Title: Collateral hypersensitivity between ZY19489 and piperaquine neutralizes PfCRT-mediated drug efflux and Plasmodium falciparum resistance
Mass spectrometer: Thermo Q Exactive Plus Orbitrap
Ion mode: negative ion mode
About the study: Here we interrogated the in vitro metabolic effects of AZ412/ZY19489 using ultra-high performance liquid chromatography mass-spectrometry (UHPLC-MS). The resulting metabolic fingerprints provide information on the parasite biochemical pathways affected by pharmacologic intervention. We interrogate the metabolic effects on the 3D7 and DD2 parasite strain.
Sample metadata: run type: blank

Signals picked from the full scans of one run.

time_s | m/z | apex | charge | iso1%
1249 | 474.401 | 4.3e4 | - | -
1250 | 441.371 | 1.7e5 | 1 | 28
1250 | 361.272 | 7.2e4 | - | -
1250 | 360.277 | 6.8e4 | - | -
1250 | 363.238 | 6.6e4 | - | -
1250 | 410.366 | 6.4e4 | - | -
1250 | 452.340 | 5.0e4 | - | -
1250 | 542.472 | 5.0e4 | - | -
1250 | 362.256 | 4.6e4 | - | -
1250 | 436.320 | 4.4e4 | - | -
1250 | 482.314 | 4.4e4 | - | -
1250 | 438.307 | 4.4e4 | - | -
1250 | 364.234 | 1.2e5 | - | -
1250 | 251.250 | 7.6e4 | - | -
1250 | 410.304 | 4.5e4 | - | -
1251 | 258.208 | 4.2e5 | 1 | 17
1251 | 353.202 | 2.1e5 | - | -
1251 | 309.220 | 1.8e5 | - | -
1251 | 398.312 | 1.4e5 | - | -
1251 | 491.333 | 6.2e4 | - | -
1251 | 372.291 | 5.7e4 | - | -
1251 | 295.204 | 5.1e4 | - | -
1251 | 269.261 | 5.0e4 | - | -
1251 | 383.293 | 3.6e5 | 1 | 23
1251 | 407.270 | 3.1e5 | 1 | 17
1251 | 432.315 | 2.3e5 | - | -
1251 | 451.356 | 2.1e5 | 1 | 29
1251 | 466.367 | 2.0e5 | 1 | 28
1251 | 467.281 | 1.4e5 | - | -
1251 | 411.361 | 1.4e5 | - | -
1251 | 283.229 | 8.5e4 | - | -
1251 | 285.256 | 6.4e4 | - | -
1251 | 406.345 | 6.0e4 | - | -
1251 | 464.351 | 6.0e4 | - | -
1251 | 743.593 | 5.8e4 | - | -
1251 | 350.283 | 5.5e4 | - | -
1251 | 504.313 | 5.3e4 | - | -
1251 | 475.325 | 5.3e4 | - | -
1251 | 549.316 | 5.0e4 | - | -
1251 | 495.418 | 4.9e4 | - | -
1251 | 514.460 | 4.6e4 | - | -
1251 | 389.246 | 4.5e4 | - | -
1252 | 421.382 | 2.8e5 | 1 | 31
1252 | 430.330 | 2.4e5 | - | -
1252 | 379.298 | 1.5e5 | 1 | 29
1252 | 293.188 | 1.4e5 | - | -
1252 | 373.264 | 1.3e5 | - | -
1252 | 459.301 | 1.2e5 | - | -
1252 | 470.361 | 1.1e5 | - | -
1252 | 505.310 | 8.0e4 | - | -
1252 | 428.351 | 8.0e4 | - | -
1252 | 503.351 | 5.5e4 | - | -
1252 | 379.251 | 5.2e4 | - | -
1252 | 497.398 | 4.8e4 | - | -
1252 | 760.516 | 4.7e4 | - | -
1252 | 531.346 | 4.6e4 | - | -
1253 | 485.281 | 2.1e5 | 1 | 41
1253 | 319.229 | 1.1e5 | - | -
1253 | 431.306 | 1.0e5 | - | -
1253 | 582.524 | 6.8e4 | - | -
1253 | 440.265 | 5.8e4 | - | -
1253 | 509.397 | 5.1e4 | - | -
1253 | 512.299 | 5.0e4 | - | -
1253 | 494.398 | 4.4e4 | - | -
1253 | 269.213 | 1.9e5 | - | -
1253 | 447.309 | 1.4e5 | - | -
1253 | 440.259 | 1.1e5 | - | -
1253 | 479.351 | 8.7e4 | - | -
1253 | 465.307 | 6.9e4 | - | -
1253 | 290.225 | 6.8e4 | - | -
1253 | 521.361 | 6.0e4 | - | -
1253 | 415.275 | 5.4e4 | - | -
1253 | 320.261 | 5.0e4 | - | -
1253 | 433.389 | 4.9e4 | - | -
1253 | 263.166 | 4.8e4 | - | -
1254 | 455.351 | 3.4e5 | 1 | 26
1254 | 486.393 | 1.2e5 | - | -
1254 | 419.273 | 8.9e4 | - | -
1254 | 475.356 | 7.4e4 | - | -
1254 | 448.308 | 7.4e4 | - | -
1254 | 416.314 | 6.0e4 | - | -
1254 | 393.350 | 5.1e4 | - | -
1254 | 446.318 | 4.4e4 | - | -
1254 | 273.114 | 4.4e4 | - | -
1254 | 414.316 | 1.3e5 | - | -
1254 | 418.276 | 8.8e4 | - | -
1254 | 568.508 | 7.9e4 | - | -
1254 | 403.275 | 7.7e4 | - | -
1254 | 377.327 | 5.8e4 | - | -
1254 | 460.291 | 5.5e4 | - | -
1254 | 335.212 | 5.4e4 | - | -
1254 | 519.401 | 5.2e4 | - | -
1254 | 471.418 | 5.2e4 | - | -
1254 | 428.259 | 5.2e4 | - | -
1254 | 375.280 | 5.1e4 | - | -
1255 | 389.253 | 3.9e5 | 1 | 17
1255 | 346.242 | 3.6e5 | 1 | 17
1255 | 475.263 | 2.0e5 | 1 | 29
1255 | 432.386 | 1.6e5 | - | -
1255 | 435.324 | 9.7e4 | - | -
1255 | 366.228 | 8.5e4 | - | -
1255 | 498.393 | 7.5e4 | - | -
1255 | 449.353 | 6.1e4 | - | -
1255 | 388.257 | 5.2e4 | - | -
1255 | 425.377 | 5.1e4 | - | -
1255 | 441.291 | 4.9e4 | - | -
1255 | 398.283 | 4.5e4 | - | -
1255 | 403.298 | 2.1e5 | 1 | 26
1255 | 473.397 | 1.7e5 | 1 | 26
1255 | 360.220 | 9.6e4 | - | -
1255 | 457.286 | 8.6e4 | - | -
1255 | 380.213 | 7.6e4 | - | -
1255 | 363.244 | 5.6e4 | - | -
1255 | 519.346 | 5.1e4 | - | -
1255 | 452.351 | 4.6e4 | - | -
1256 | 481.330 | 3.0e5 | 1 | 29
1256 | 554.528 | 1.5e5 | 1 | 38
1256 | 397.228 | 1.1e5 | - | -
1256 | 276.198 | 9.2e4 | - | -
1256 | 272.166 | 5.5e4 | - | -
1256 | 255.197 | 5.4e4 | - | -
1256 | 339.303 | 4.8e4 | - | -
1256 | 534.393 | 4.7e4 | - | -
1257 | 324.256 | 1.8e5 | - | -
1257 | 334.288 | 1.6e5 | - | -
1257 | 382.298 | 1.4e5 | - | -
1257 | 510.429 | 1.1e5 | - | -
1257 | 306.245 | 5.4e4 | - | -
1257 | 455.359 | 5.0e4 | - | -
1257 | 538.423 | 4.7e4 | - | -
1257 | 407.330 | 4.0e5 | 1 | 25
1257 | 404.270 | 2.8e5 | - | -
1257 | 414.299 | 2.7e5 | - | -
1257 | 469.330 | 2.3e5 | 1 | 24
1257 | 445.309 | 2.2e5 | 1 | 24
1257 | 443.306 | 1.4e5 | - | -
1257 | 313.240 | 1.4e5 | - | -
1257 | 456.346 | 1.1e5 | - | -
1257 | 402.267 | 7.6e4 | - | -
1257 | 312.256 | 7.5e4 | - | -
1257 | 373.308 | 6.8e4 | - | -
1257 | 762.588 | 6.5e4 | - | -
1257 | 391.335 | 5.9e4 | - | -
1257 | 885.553 | 5.8e4 | - | -
1257 | 465.408 | 5.5e4 | - | -
1257 | 270.228 | 5.2e4 | - | -
1257 | 394.334 | 5.0e4 | - | -
1257 | 474.264 | 4.7e4 | - | -
1257 | 474.348 | 4.5e4 | - | -
1257 | 375.250 | 4.4e4 | - | -
1258 | 561.448 | 1.3e5 | 1 | 29
1258 | 390.339 | 1.1e5 | - | -
1258 | 658.593 | 1.1e5 | 1 | 50
1258 | 406.267 | 9.5e4 | - | -
1258 | 537.428 | 7.2e4 | - | -
1258 | 314.271 | 6.9e4 | - | -
1258 | 560.452 | 6.8e4 | - | -
1258 | 413.276 | 6.5e4 | - | -
1258 | 310.240 | 6.5e4 | - | -
1258 | 306.209 | 6.1e4 | - | -
1258 | 551.411 | 9.9e4 | - | -
1258 | 359.293 | 5.1e4 | - | -
1259 | 516.445 | 1.2e5 | - | -
1259 | 536.409 | 1.1e5 | - | -
1259 | 433.358 | 8.8e4 | - | -
1259 | 438.335 | 7.1e4 | - | -
1259 | 501.393 | 4.8e4 | - | -
1260 | 336.256 | 3.4e5 | 1 | 26
1260 | 342.266 | 2.7e5 | 1 | 24
1260 | 477.318 | 2.6e5 | 1 | 22
1260 | 652.541 | 2.0e5 | 1 | 29
1260 | 263.214 | 1.8e5 | - | -
1260 | 610.592 | 1.0e5 | - | -
1260 | 432.314 | 9.0e4 | - | -
1260 | 442.367 | 6.2e4 | - | -
1260 | 441.255 | 6.1e4 | - | -
1260 | 336.219 | 6.1e4 | - | -
1260 | 387.273 | 5.9e4 | - | -
1260 | 566.455 | 5.0e4 | - | -
1260 | 691.577 | 4.8e4 | - | -
1260 | 524.445 | 4.6e4 | - | -
1260 | 250.146 | 3.4e5 | 1 | 16
1260 | 284.238 | 1.0e5 | - | -
1260 | 403.281 | 7.3e4 | - | -
1260 | 467.281 | 7.2e4 | - | -
1260 | 347.235 | 4.7e4 | - | -
1260 | 356.282 | 4.6e4 | - | -
1261 | 344.261 | 3.9e5 | 1 | 14
1261 | 365.243 | 3.1e5 | 1 | 22
1261 | 379.229 | 2.9e5 | 1 | 15
1261 | 567.487 | 2.7e5 | 1 | 41
1261 | 482.362 | 2.3e5 | 1 | 28
1261 | 380.282 | 2.0e5 | 1 | 21
1261 | 275.166 | 1.8e5 | - | -
1261 | 454.356 | 1.8e5 | - | -
1261 | 409.345 | 1.4e5 | - | -
1261 | 458.317 | 1.1e5 | - | -
1261 | 319.217 | 1.0e5 | - | -
1261 | 410.366 | 1.0e5 | - | -
1261 | 362.272 | 8.4e4 | - | -
1261 | 510.393 | 7.6e4 | - | -
1261 | 568.472 | 6.6e4 | - | -
1261 | 655.540 | 6.4e4 | - | -
1261 | 330.209 | 6.0e4 | - | -
1261 | 458.350 | 5.5e4 | - | -
1261 | 417.257 | 4.8e4 | - | -
1261 | 377.282 | 1.5e5 | - | -
1261 | 326.271 | 1.4e5 | - | -
1261 | 613.518 | 1.2e5 | 1 | 36
1261 | 405.291 | 1.1e5 | - | -
1261 | 333.208 | 9.9e4 | - | -
1261 | 512.408 | 8.0e4 | - | -
1261 | 637.530 | 7.7e4 | - | -
1261 | 496.414 | 5.1e4 | - | -
1262 | 305.213 | 1.3e5 | - | -
1262 | 391.256 | 7.0e4 | - | -
1262 | 400.292 | 4.5e4 | - | -
1262 | 543.459 | 4.4e4 | - | -
1262 | 485.281 | 4.4e4 | - | -
1262 | 760.517 | 4.3e4 | - | -
1262 | 550.461 | 7.7e4 | - | -
1262 | 295.229 | 6.6e4 | - | -
1262 | 276.162 | 4.7e4 | - | -
1262 | 278.177 | 4.6e4 | - | -
1263 | 269.213 | 2.0e5 | - | -
1263 | 323.191 | 1.5e5 | - | -
1263 | 578.492 | 6.8e4 | - | -
1263 | 417.291 | 6.1e4 | - | -
1263 | 767.546 | 4.9e4 | - | -
1264 | 376.324 | 2.5e5 | 1 | 24
1264 | 745.505 | 1.5e5 | - | -
1264 | 761.585 | 1.4e5 | - | -
1264 | 257.213 | 1.1e5 | - | -
1264 | 492.382 | 8.4e4 | - | -
1264 | 792.579 | 7.7e4 | - | -
1264 | 364.287 | 7.1e4 | - | -
1264 | 517.367 | 6.3e4 | - | -
1264 | 429.291 | 5.3e4 | - | -
1264 | 375.276 | 4.5e4 | - | -
1264 | 420.302 | 4.4e4 | - | -
1264 | 512.445 | 3.7e5 | 1 | 31
1264 | 429.371 | 2.3e5 | 1 | 25
1264 | 376.264 | 2.1e5 | 1 | 19
1264 | 262.182 | 1.1e5 | - | -
1264 | 459.338 | 1.1e5 | 1 | 33
1264 | 519.401 | 4.7e4 | - | -
1265 | 299.235 | 3.6e5 | 1 | 17
1265 | 463.332 | 6.4e4 | - | -
1265 | 440.315 | 5.8e4 | - | -
1265 | 365.248 | 4.7e4 | - | -
1265 | 267.197 | 4.5e4 | - | -
1265 | 276.198 | 1.0e5 | - | -
1265 | 290.214 | 1.0e5 | - | -
1265 | 475.332 | 9.4e4 | - | -
1265 | 396.296 | 7.3e4 | - | -
1265 | 433.321 | 5.8e4 | - | -
1265 | 344.265 | 5.7e4 | - | -
1265 | 486.356 | 5.7e4 | - | -
1265 | 459.232 | 5.5e4 | - | -
1265 | 330.222 | 5.1e4 | - | -
1265 | 393.255 | 4.8e4 | - | -
1265 | 436.320 | 4.6e4 | - | -
1266 | 499.377 | 2.3e5 | 1 | 29
1266 | 417.299 | 1.0e5 | - | -
1266 | 746.509 | 6.2e4 | - | -
1267 | 413.340 | 3.9e5 | 1 | 25
1267 | 425.340 | 3.4e5 | 1 | 28
1267 | 487.358 | 8.8e4 | - | -
1267 | 391.335 | 7.2e4 | - | -
1267 | 454.331 | 6.3e4 | - | -
1267 | 440.259 | 6.1e4 | - | -
1267 | 295.204 | 5.3e4 | - | -
1267 | 461.325 | 1.1e5 | - | -
1267 | 416.303 | 9.6e4 | - | -
1267 | 297.256 | 9.1e4 | - | -
1267 | 412.292 | 7.8e4 | - | -
1267 | 403.334 | 7.1e4 | - | -
1267 | 524.408 | 6.5e4 | - | -
1267 | 473.340 | 5.1e4 | - | -
1268 | 335.191 | 1.1e5 | - | -
1268 | 445.330 | 6.0e4 | - | -
1268 | 421.286 | 5.2e4 | - | -
1268 | 291.198 | 5.2e4 | - | -
1268 | 540.476 | 4.8e4 | - | -
1268 | 343.298 | 3.9e5 | 1 | 21
1268 | 418.371 | 1.7e5 | 1 | 25
1268 | 344.282 | 1.6e5 | - | -
1268 | 376.272 | 1.4e5 | - | -
1268 | 386.272 | 1.1e5 | - | -
1268 | 414.336 | 8.6e4 | - | -
1268 | 469.439 | 7.5e4 | - | -
1268 | 422.341 | 7.1e4 | - | -
1268 | 281.174 | 6.3e4 | - | -
1268 | 483.418 | 5.7e4 | - | -
1268 | 410.304 | 4.6e4 | - | -
1268 | 435.361 | 4.3e4 | - | -
1269 | 431.343 | 1.6e5 | 1 | 23
1269 | 261.189 | 9.8e4 | - | -
1269 | 406.345 | 6.2e4 | - | -
1269 | 475.319 | 6.1e4 | - | -
1269 | 540.403 | 5.9e4 | - | -
1269 | 508.377 | 5.3e4 | - | -
1269 | 395.366 | 5.2e4 | - | -
1269 | 497.325 | 4.4e4 | - | -
1270 | 461.379 | 1.4e5 | - | -
1270 | 305.196 | 7.4e4 | - | -
1270 | 420.277 | 7.0e4 | - | -
1270 | 299.214 | 6.4e4 | - | -
1270 | 484.403 | 4.8e4 | - | -
1270 | 271.229 | 1.7e5 | - | -
1270 | 510.418 | 1.0e5 | - | -
1270 | 433.217 | 9.4e4 | - | -
1270 | 320.201 | 8.2e4 | - | -
1270 | 465.408 | 8.2e4 | - | -
1270 | 552.476 | 7.9e4 | - | -
1270 | 496.377 | 7.8e4 | - | -
1270 | 372.277 | 4.6e4 | - | -
1271 | 465.335 | 4.3e5 | 1 | 27
1271 | 330.230 | 1.9e5 | - | -
1271 | 464.351 | 5.8e4 | - | -
1271 | 482.333 | 5.1e4 | - | -
1271 | 579.476 | 5.1e4 | - | -
1271 | 323.235 | 3.3e5 | 1 | 19
1271 | 377.259 | 2.1e5 | 1 | 18
1271 | 448.309 | 1.2e5 | 1 | 26
1271 | 540.465 | 1.0e5 | - | -
1271 | 500.409 | 9.3e4 | - | -
1271 | 497.361 | 7.3e4 | - | -
1271 | 476.365 | 5.3e4 | - | -
1271 | 491.387 | 4.4e4 | - | -
1272 | 568.471 | 5.8e4 | - | -
1272 | 359.212 | 5.3e4 | - | -
1272 | 361.259 | 2.3e5 | - | -
1272 | 447.338 | 1.6e5 | 1 | 28
1272 | 360.263 | 1.1e5 | - | -
1272 | 501.393 | 6.5e4 | - | -
1272 | 442.367 | 5.7e4 | - | -
1273 | 474.398 | 2.4e5 | - | -
1273 | 316.255 | 2.0e5 | - | -
1273 | 457.366 | 2.0e5 | 1 | 32
1273 | 509.364 | 1.8e5 | 1 | 23
1273 | 337.237 | 1.6e5 | - | -
1273 | 388.269 | 1.5e5 | - | -
1273 | 351.222 | 1.5e5 | - | -
1273 | 344.261 | 1.0e5 | - | -
1273 | 452.304 | 1.0e5 | - | -
1273 | 387.324 | 9.7e4 | - | -
1273 | 487.377 | 8.1e4 | - | -
1273 | 381.285 | 4.4e4 | - | -
1274 | 345.258 | 4.2e5 | - | -
1274 | 389.265 | 2.8e5 | - | -
1274 | 373.264 | 2.7e5 | 1 | 25
1274 | 518.404 | 9.8e4 | - | -
1274 | 593.528 | 9.5e4 | 1 | 40
1274 | 367.217 | 9.5e4 | - | -
1274 | 365.244 | 7.0e4 | - | -
1274 | 379.229 | 5.9e4 | - | -
1274 | 459.346 | 5.0e4 | - | -
1274 | 519.401 | 2.0e5 | 1 | 28
1274 | 443.351 | 1.6e5 | - | -
1274 | 438.336 | 5.7e4 | - | -
1274 | 374.293 | 5.5e4 | - | -
1274 | 610.518 | 5.3e4 | - | -
1274 | 456.346 | 4.4e4 | - | -
1275 | 334.242 | 3.8e5 | 1 | 14
1275 | 365.282 | 3.6e5 | 1 | 22
1275 | 377.253 | 3.0e5 | 1 | 15
1275 | 354.286 | 5.3e4 | - | -
1275 | 368.213 | 4.8e4 | - | -
1275 | 467.387 | 1.6e5 | 1 | 28
1275 | 338.271 | 1.1e5 | - | -
1275 | 424.309 | 1.0e5 | - | -
1275 | 333.246 | 8.0e4 | - | -
1275 | 556.471 | 6.1e4 | - | -
1275 | 399.267 | 4.7e4 | - | -
1275 | 446.325 | 4.6e4 | - | -
1276 | 453.335 | 4.0e5 | 1 | 29
1276 | 415.356 | 3.0e5 | 1 | 27
1276 | 384.277 | 1.4e5 | - | -
1276 | 471.418 | 8.8e4 | - | -
1276 | 381.314 | 6.8e4 | - | -
1276 | 526.424 | 6.8e4 | - | -
1276 | 499.433 | 5.9e4 | - | -
1277 | 430.330 | 2.4e5 | 1 | 21
1277 | 404.307 | 2.2e5 | - | -
1277 | 484.377 | 1.7e5 | 1 | 27
1277 | 361.251 | 1.5e5 | - | -
1277 | 559.360 | 7.0e4 | - | -
1277 | 457.358 | 6.9e4 | - | -
1277 | 415.283 | 6.6e4 | - | -
1277 | 444.346 | 2.3e5 | 1 | 29
1277 | 368.330 | 1.3e5 | - | -
1277 | 427.356 | 1.2e5 | - | -
1277 | 258.208 | 1.1e5 | - | -
1277 | 405.254 | 9.4e4 | - | -
1277 | 420.302 | 8.8e4 | - | -
1277 | 263.166 | 6.6e4 | - | -
1277 | 406.303 | 5.9e4 | - | -
1277 | 421.381 | 5.7e4 | - | -
1277 | 433.358 | 5.5e4 | - | -
